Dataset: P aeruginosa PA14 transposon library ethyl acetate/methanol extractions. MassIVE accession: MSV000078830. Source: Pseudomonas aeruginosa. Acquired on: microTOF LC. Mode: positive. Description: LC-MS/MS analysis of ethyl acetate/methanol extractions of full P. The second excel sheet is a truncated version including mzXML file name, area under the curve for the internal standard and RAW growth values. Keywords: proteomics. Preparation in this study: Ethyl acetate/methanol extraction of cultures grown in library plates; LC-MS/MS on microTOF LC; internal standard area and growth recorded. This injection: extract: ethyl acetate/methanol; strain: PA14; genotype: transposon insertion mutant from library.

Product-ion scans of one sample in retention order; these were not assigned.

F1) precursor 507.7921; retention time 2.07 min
  (110.077,15)
  (213.124,32)
  (217.121,100)
  (266.126,23)
  (314.168,39)
  (345.169,21)
  (363.178,21)
  (446.215,21)
  (474.212,19)
  (491.233,17)

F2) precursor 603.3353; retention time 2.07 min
  (136.075,8)
  (147.076,12)
  (169.135,7)
  (197.128,16)
  (233.132,7)
  (244.131,100)
  (245.133,14)
  (261.126,11)
  (407.190,8)
  (504.236,5)

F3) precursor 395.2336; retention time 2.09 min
  (110.074,96)
  (111.075,22)
  (155.093,85)
  (209.098,31)
  (217.119,61)
  (238.132,24)
  (249.099,38)
  (266.128,100)
  (267.126,22)
  (364.191,25)

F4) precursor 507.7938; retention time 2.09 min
  (110.074,31)
  (213.129,32)
  (217.120,64)
  (266.123,33)
  (314.172,100)
  (345.168,35)
  (347.159,28)
  (363.181,32)
  (473.224,25)
  (474.208,28)

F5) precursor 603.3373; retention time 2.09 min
  (147.078,10)
  (169.136,9)
  (197.131,20)
  (227.104,5)
  (233.128,6)
  (244.130,100)
  (245.129,5)
  (261.122,5)
  (360.195,7)
  (407.193,6)

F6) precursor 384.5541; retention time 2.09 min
  (70.066,47)
  (110.074,42)
  (155.089,50)
  (167.083,38)
  (215.140,100)
  (217.130,40)
  (244.166,73)
  (264.132,30)
  (266.123,58)
  (363.178,30)

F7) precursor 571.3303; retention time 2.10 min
  (197.129,7)
  (215.139,38)
  (217.134,11)
  (225.124,9)
  (230.114,100)
  (231.109,12)
  (243.137,20)
  (245.130,7)
  (329.184,11)
  (568.652,7)

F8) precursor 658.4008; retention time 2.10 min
  (212.107,23)
  (215.139,100)
  (230.115,65)
  (314.169,27)
  (316.191,22)
  (325.186,33)
  (331.161,22)
  (343.199,21)
  (426.236,20)
  (444.245,40)

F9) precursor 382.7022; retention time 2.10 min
  (110.073,100)
  (167.081,64)
  (207.123,55)
  (215.141,95)
  (244.167,61)
  (249.100,47)
  (259.134,44)
  (266.129,100)
  (314.657,55)
  (363.181,52)

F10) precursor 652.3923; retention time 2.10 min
  (208.108,13)
  (211.147,11)
  (217.121,28)
  (226.118,12)
  (244.135,10)
  (314.171,100)
  (315.174,13)
  (321.195,13)
  (322.179,20)
  (339.204,28)

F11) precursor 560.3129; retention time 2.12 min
  (70.068,5)
  (86.098,8)
  (102.057,5)
  (168.067,5)
  (203.103,42)
  (217.119,100)
  (218.122,9)
  (231.098,44)
  (232.099,5)
  (245.116,6)

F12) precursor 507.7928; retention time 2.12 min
  (155.092,32)
  (199.145,35)
  (213.126,95)
  (217.120,100)
  (237.121,31)
  (266.125,46)
  (314.173,86)
  (363.181,43)
  (473.237,28)
  (474.211,38)

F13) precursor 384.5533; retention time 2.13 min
  (70.065,34)
  (110.074,35)
  (155.088,62)
  (207.125,46)
  (215.141,100)
  (217.122,34)
  (244.166,53)
  (259.138,35)
  (266.123,40)
  (272.162,49)

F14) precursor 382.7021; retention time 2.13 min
  (70.068,47)
  (110.074,59)
  (155.091,35)
  (215.138,72)
  (235.122,46)
  (237.131,50)
  (244.163,53)
  (251.123,38)
  (259.138,38)
  (266.125,100)

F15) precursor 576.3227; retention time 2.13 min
  (70.068,37)
  (217.120,89)
  (226.120,28)
  (229.154,29)
  (235.118,35)
  (266.131,62)
  (314.176,100)
  (331.167,45)
  (363.176,49)
  (428.217,69)

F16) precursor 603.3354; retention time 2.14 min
  (136.075,24)
  (147.078,36)
  (169.133,42)
  (227.104,33)
  (233.126,17)
  (244.132,100)
  (261.121,50)
  (326.171,36)
  (342.190,21)
  (489.234,19)

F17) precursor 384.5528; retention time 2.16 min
  (70.066,26)
  (110.073,52)
  (127.087,33)
  (155.086,42)
  (171.114,18)
  (215.141,100)
  (259.135,40)
  (266.125,32)
  (314.657,14)
  (363.181,15)

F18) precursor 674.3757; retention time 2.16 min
  (143.119,4)
  (147.078,9)
  (171.116,3)
  (233.129,14)
  (244.132,100)
  (245.132,10)
  (261.126,6)
  (268.169,7)
  (407.195,3)
  (504.246,12)

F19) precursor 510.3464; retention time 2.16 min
  (70.069,7)
  (169.133,4)
  (171.152,15)
  (172.153,6)
  (197.128,5)
  (199.145,30)
  (213.126,100)
  (214.128,13)
  (217.123,6)
  (298.210,3)

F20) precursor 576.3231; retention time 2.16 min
  (217.125,97)
  (226.120,46)
  (245.130,44)
  (266.127,71)
  (314.172,60)
  (315.163,39)
  (331.162,52)
  (363.181,56)
  (428.219,100)
  (500.240,47)

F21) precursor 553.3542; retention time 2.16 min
  (147.079,10)
  (183.151,11)
  (211.145,22)
  (212.141,4)
  (227.104,4)
  (244.131,100)
  (245.130,8)
  (292.203,3)
  (311.217,3)
  (343.199,3)

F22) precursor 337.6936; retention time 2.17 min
  (70.069,20)
  (72.084,38)
  (84.047,34)
  (136.079,31)
  (143.117,59)
  (147.080,88)
  (169.101,17)
  (227.102,53)
  (233.128,87)
  (244.133,100)

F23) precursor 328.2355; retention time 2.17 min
  (86.097,37)
  (169.131,10)
  (183.148,25)
  (185.167,21)
  (186.166,13)
  (213.120,9)
  (215.142,64)
  (229.155,100)
  (230.173,10)
  (231.170,10)

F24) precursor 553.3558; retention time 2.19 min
  (70.067,3)
  (147.078,13)
  (183.150,13)
  (211.145,21)
  (212.146,3)
  (227.103,4)
  (244.131,100)
  (245.131,6)
  (310.214,5)

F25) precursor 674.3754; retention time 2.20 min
  (147.078,9)
  (227.106,4)
  (233.133,11)
  (244.131,100)
  (245.133,12)
  (261.127,7)
  (268.170,8)
  (407.189,6)
  (504.243,9)
  (505.246,4)

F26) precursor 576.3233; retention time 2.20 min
  (183.150,41)
  (213.125,44)
  (217.127,68)
  (245.131,39)
  (266.121,39)
  (314.172,100)
  (315.159,33)
  (331.158,46)
  (363.184,61)
  (428.215,74)

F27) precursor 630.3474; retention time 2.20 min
  (147.082,10)
  (222.118,5)
  (227.104,9)
  (240.135,9)
  (244.132,100)
  (245.134,10)
  (369.194,7)
  (387.201,8)
  (391.191,9)
  (484.256,4)

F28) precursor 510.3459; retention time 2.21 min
  (72.083,8)
  (116.069,9)
  (171.150,24)
  (197.126,6)
  (199.144,28)
  (208.110,13)
  (213.126,100)
  (214.127,23)
  (351.184,7)
  (415.215,7)

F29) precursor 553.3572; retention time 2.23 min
  (70.067,3)
  (147.078,17)
  (169.135,4)
  (183.151,14)
  (211.145,28)
  (227.104,5)
  (244.131,100)
  (245.128,8)
  (310.213,4)
  (343.196,3)

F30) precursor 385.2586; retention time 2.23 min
  (70.068,9)
  (86.099,7)
  (110.074,14)
  (127.090,18)
  (155.084,31)
  (215.140,100)
  (216.145,7)
  (255.137,10)
  (266.126,6)
  (272.162,19)

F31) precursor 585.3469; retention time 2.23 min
  (199.109,46)
  (208.097,10)
  (225.123,12)
  (226.118,26)
  (227.102,44)
  (229.120,34)
  (242.150,13)
  (247.131,21)
  (344.182,100)
  (345.185,19)

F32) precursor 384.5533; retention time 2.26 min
  (70.068,24)
  (110.074,37)
  (155.088,30)
  (207.127,27)
  (215.141,100)
  (217.125,20)
  (219.111,22)
  (249.099,33)
  (259.139,31)
  (266.127,42)

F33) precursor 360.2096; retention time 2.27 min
  (70.065,7)
  (120.081,11)
  (181.117,5)
  (201.120,7)
  (209.150,6)
  (217.137,8)
  (229.155,100)
  (230.156,15)
  (312.189,10)
  (336.237,5)

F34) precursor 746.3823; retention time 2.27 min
  (217.135,77)
  (226.156,25)
  (244.165,100)
  (245.134,14)
  (259.077,15)
  (328.135,13)
  (356.133,12)
  (488.286,22)
  (682.359,52)
  (683.366,15)

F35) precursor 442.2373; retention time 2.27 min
  (84.046,13)
  (98.060,13)
  (155.111,12)
  (183.146,18)
  (200.137,18)
  (211.145,21)
  (213.122,100)
  (214.126,17)
  (229.152,37)
  (326.210,12)

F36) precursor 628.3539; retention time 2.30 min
  (127.091,12)
  (155.081,31)
  (186.128,27)
  (187.076,15)
  (197.127,13)
  (243.137,16)
  (244.136,14)
  (284.127,92)
  (415.219,100)
  (416.224,35)

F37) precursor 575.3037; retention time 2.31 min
  (110.073,27)
  (217.132,100)
  (245.127,43)
  (266.130,29)
  (279.137,35)
  (314.176,75)
  (331.164,25)
  (376.186,34)
  (428.219,58)
  (573.316,66)

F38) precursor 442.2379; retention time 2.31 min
  (70.067,10)
  (129.108,9)
  (155.112,10)
  (183.143,8)
  (200.140,10)
  (203.111,15)
  (211.146,22)
  (213.126,100)
  (215.139,11)
  (229.154,27)

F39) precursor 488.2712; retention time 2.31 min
  (120.084,43)
  (147.078,22)
  (155.085,20)
  (216.143,32)
  (217.136,84)
  (229.154,20)
  (244.131,100)
  (245.126,61)
  (272.163,17)
  (341.184,90)

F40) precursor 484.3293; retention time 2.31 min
  (86.096,13)
  (127.089,17)
  (155.083,33)
  (185.165,41)
  (215.140,100)
  (216.145,19)
  (244.132,11)
  (255.136,16)
  (272.164,57)
  (273.166,14)

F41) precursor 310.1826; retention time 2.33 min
  (70.067,38)
  (84.080,17)
  (104.054,23)
  (120.085,45)
  (147.114,40)
  (217.136,51)
  (218.139,14)
  (226.158,20)
  (244.168,100)
  (300.173,24)

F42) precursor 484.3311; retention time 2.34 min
  (127.090,21)
  (155.082,34)
  (185.164,21)
  (213.161,12)
  (215.141,100)
  (216.143,8)
  (255.134,8)
  (270.182,7)
  (272.164,44)
  (273.165,10)

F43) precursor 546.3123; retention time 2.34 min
  (116.073,14)
  (136.080,19)
  (143.120,12)
  (233.130,100)
  (234.133,11)
  (261.124,45)
  (268.167,17)
  (269.169,13)
  (279.137,22)
  (376.183,13)

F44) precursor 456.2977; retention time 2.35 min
  (169.132,20)
  (197.129,38)
  (198.127,34)
  (226.120,81)
  (242.149,76)
  (243.140,40)
  (260.162,34)
  (307.170,18)
  (340.184,43)
  (357.214,100)

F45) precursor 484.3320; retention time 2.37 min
  (127.088,18)
  (155.083,48)
  (185.166,33)
  (213.160,9)
  (215.142,100)
  (216.143,10)
  (226.155,8)
  (254.150,8)
  (272.164,55)
  (273.164,8)

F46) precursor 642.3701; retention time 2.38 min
  (212.111,20)
  (226.123,90)
  (244.127,37)
  (245.124,20)
  (296.168,22)
  (355.166,40)
  (357.174,29)
  (455.218,24)
  (472.244,100)
  (473.244,48)

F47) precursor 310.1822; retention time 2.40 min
  (70.067,37)
  (84.081,59)
  (120.081,59)
  (130.087,45)
  (147.114,65)
  (217.136,73)
  (226.156,38)
  (244.166,100)
  (245.163,34)
  (300.174,26)

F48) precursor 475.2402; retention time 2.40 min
  (70.069,6)
  (159.060,2)
  (171.078,24)
  (172.074,3)
  (183.151,5)
  (219.080,17)
  (220.082,4)
  (229.057,3)
  (229.157,100)
  (230.158,8)

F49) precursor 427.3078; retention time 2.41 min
  (72.083,7)
  (141.106,3)
  (169.133,9)
  (170.139,4)
  (183.153,5)
  (185.167,17)
  (186.166,3)
  (211.143,6)
  (215.142,100)
  (216.144,12)

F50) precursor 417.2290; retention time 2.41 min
  (70.066,14)
  (120.085,14)
  (127.090,36)
  (155.083,100)
  (156.087,11)
  (199.110,5)
  (201.117,5)
  (217.132,11)
  (263.139,5)
  (274.152,5)

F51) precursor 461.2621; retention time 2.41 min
  (112.077,3)
  (157.099,32)
  (169.134,6)
  (183.144,3)
  (205.102,16)
  (215.138,4)
  (229.158,100)
  (230.158,10)
  (263.141,10)
  (360.192,8)

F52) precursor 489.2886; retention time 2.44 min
  (70.066,21)
  (116.074,35)
  (136.077,97)
  (183.151,70)
  (211.144,76)
  (229.157,57)
  (233.129,100)
  (261.127,60)
  (263.142,37)
  (279.137,40)

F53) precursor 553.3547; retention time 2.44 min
  (183.151,12)
  (184.110,10)
  (211.143,12)
  (212.104,34)
  (229.156,100)
  (230.160,10)
  (309.148,18)
  (325.186,16)
  (343.196,11)
  (440.252,11)

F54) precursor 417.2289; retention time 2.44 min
  (70.067,20)
  (116.071,16)
  (120.081,16)
  (127.089,70)
  (155.082,100)
  (156.086,24)
  (159.088,14)
  (217.134,15)
  (263.137,23)
  (302.155,22)

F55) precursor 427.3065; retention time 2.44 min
  (70.068,19)
  (126.052,12)
  (169.135,18)
  (183.151,27)
  (185.164,11)
  (197.127,16)
  (211.147,27)
  (213.086,12)
  (215.140,100)
  (216.136,9)

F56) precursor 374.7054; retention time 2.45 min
  (70.066,21)
  (84.079,20)
  (129.104,23)
  (147.115,33)
  (167.083,73)
  (185.092,36)
  (226.152,22)
  (229.145,22)
  (243.134,28)
  (244.168,100)

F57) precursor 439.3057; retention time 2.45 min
  (86.099,9)
  (98.061,12)
  (181.130,10)
  (183.151,39)
  (184.151,10)
  (211.144,58)
  (212.146,9)
  (229.156,100)
  (230.156,12)
  (326.207,98)

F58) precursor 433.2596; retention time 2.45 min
  (70.068,9)
  (119.046,11)
  (147.109,10)
  (206.119,10)
  (217.130,16)
  (244.171,13)
  (263.137,100)
  (264.140,12)
  (284.124,9)
  (286.108,9)

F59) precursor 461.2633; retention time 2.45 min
  (72.083,15)
  (98.062,13)
  (104.056,13)
  (169.134,30)
  (197.127,27)
  (229.157,37)
  (263.137,78)
  (264.142,17)
  (360.195,100)
  (361.194,33)

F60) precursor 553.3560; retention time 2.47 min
  (183.151,13)
  (195.079,9)
  (211.144,14)
  (212.105,35)
  (229.155,100)
  (230.157,10)
  (309.150,19)
  (325.190,17)
  (343.198,8)
  (440.253,15)
